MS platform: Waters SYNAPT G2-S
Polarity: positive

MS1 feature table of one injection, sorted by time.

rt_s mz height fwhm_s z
1317 171.120 5.4e2 3 -
1317 532.293 4.6e2 2 -
1317 258.148 3.9e2 2 -
1317 254.188 3.6e2 1 -
1318 177.128 4.3e2 3 -
1318 149.023 9.5e2 5 -
1318 238.164 4.0e2 1 -
1318 209.189 3.6e2 3 -
1320 254.190 4.6e2 3 -
1321 652.415 9.9e2 1 -
1322 652.408 1.1e3 6 -
1322 237.165 6.0e2 3 -
1322 159.101 4.5e2 4 -
1322 279.093 4.8e2 1 -
1322 318.194 3.8e2 5 -
1322 238.166 3.7e2 2 -
1322 235.169 5.3e2 10 -
1323 171.121 4.4e2 3 -
1323 171.149 5.8e2 2 -
1324 149.060 8.4e2 7 -
1324 226.180 5.0e2 2 -
1324 121.041 4.8e2 1 -
1325 217.105 4.6e2 3 -
1325 173.079 3.6e2 3 -
1326 237.166 6.4e2 2 -
1326 169.132 3.7e2 1 -
1326 159.099 3.6e2 2 -
1326 233.163 5.3e2 2 -
1327 223.132 3.6e2 4 -
1327 159.101 4.3e2 2 -
1328 233.080 7.1e2 2 -
1328 198.939 4.8e2 1 -
1328 279.092 5.1e2 4 -
1328 161.096 4.8e2 4 -
1328 223.129 4.2e2 2 -
1329 169.087 4.4e2 2 -
1329 138.092 6.4e2 12 -
1329 123.081 4.5e2 5 -
1330 137.096 3.8e2 4 -
1330 159.101 4.8e2 1 -
